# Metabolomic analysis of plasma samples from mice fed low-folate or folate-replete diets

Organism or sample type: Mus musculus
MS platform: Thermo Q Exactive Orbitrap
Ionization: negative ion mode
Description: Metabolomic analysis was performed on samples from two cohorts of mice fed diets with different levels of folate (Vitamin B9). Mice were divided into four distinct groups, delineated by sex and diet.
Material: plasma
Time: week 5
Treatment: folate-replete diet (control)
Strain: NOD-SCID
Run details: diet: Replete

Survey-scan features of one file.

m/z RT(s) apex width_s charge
334.881 656 4.7e4 15 -
416.866 656 3.9e4 29 -
316.877 656 3.1e4 20 -
176.952 656 3.1e4 39 -
241.218 656 2.8e4 248 -
182.965 656 2.3e4 39 -
194.947 658 2.5e5 20 -
236.903 658 2.0e5 20 -
314.881 658 1.7e5 16 -
356.863 658 8.7e4 19 -
132.973 658 3.7e4 16 -
168.991 658 3.6e4 8 -
237.993 658 3.5e4 15 -
338.871 658 3.2e4 33 -
140.036 658 2.4e4 8 -
150.056 658 2.3e4 40 -
198.918 659 1.8e5 27 -
133.009 659 1.5e5 11 -
315.966 659 1.0e5 13 -
196.867 659 8.7e4 213 -
256.896 659 8.0e4 60 -
356.899 659 6.3e4 32 -
391.947 659 5.8e4 13 -
358.889 659 5.5e4 15 -
136.962 659 5.2e4 50 -
470.921 659 4.7e4 14 -
280.911 659 3.8e4 12 -
154.997 659 2.9e4 14 -
467.092 659 2.7e4 11 -
358.870 659 2.5e4 20 -
313.970 660 2.4e5 14 -
392.944 660 2.4e5 14 1
308.058 660 1.9e5 43 -
338.888 660 1.3e5 37 -
158.945 660 1.1e5 71 -
260.893 660 6.8e4 41 -
200.944 660 6.5e4 41 -
136.950 660 6.4e4 49 -
316.963 660 6.3e4 12 -
252.974 660 5.5e4 9 -
296.870 660 4.4e4 18 -
380.871 660 4.2e4 29 -
72.993 660 3.9e4 13 -
316.888 660 3.8e4 32 -
458.847 660 3.4e4 25 -
337.891 660 3.1e4 29 -
232.903 660 3.1e4 28 -
216.917 660 3.0e4 25 -
348.937 660 2.9e4 7 -
340.877 660 2.8e4 13 -
138.988 660 2.5e4 51 -
230.913 660 2.4e4 12 -
416.830 660 2.3e4 13 -
107.050 660 2.3e4 53 -
159.011 660 2.2e4 7 -
176.936 661 2.5e5 21 -
71.014 661 1.5e5 8 -
118.952 661 1.1e5 47 -
316.955 661 7.2e4 12 -
396.855 661 6.6e4 18 -
360.870 661 5.9e4 47 -
275.022 661 5.3e4 7 -
259.914 661 4.1e4 16 -
434.865 661 3.4e4 15 -
374.847 661 3.1e4 15 -
274.956 661 2.7e4 9 -
308.993 661 2.4e4 6 -
386.036 661 2.3e4 29 -
272.948 661 2.1e4 6 -
286.014 662 7.2e4 59 -
220.900 662 6.4e4 26 -
237.988 662 5.2e4 15 -
238.985 662 5.0e4 15 -
278.921 662 4.1e4 44 -
238.992 662 2.4e4 15 -
125.900 663 1.7e5 53 -
418.837 663 2.2e4 18 -
278.891 663 2.1e4 18 -
336.888 665 1.0e5 24 -
298.878 665 7.2e4 34 -
424.050 665 6.0e4 19 -
132.975 665 4.4e4 9 -
158.926 665 4.1e4 15 -
238.899 665 3.8e4 24 -
280.237 665 3.3e4 125 -
384.958 665 2.5e4 14 -
176.943 666 5.1e4 71 -
289.034 666 5.1e4 11 -
480.829 666 3.7e4 37 -
258.892 666 2.5e4 39 -
198.937 666 2.5e4 65 -
276.896 667 1.2e5 31 -
274.907 667 4.9e4 51 -
192.920 667 4.8e4 65 -
152.928 667 4.6e4 31 -
156.937 667 3.8e4 28 -
196.929 668 1.5e5 71 -
294.906 668 5.5e4 37 -
218.911 668 4.0e4 72 -
235.914 669 1.5e5 34 -
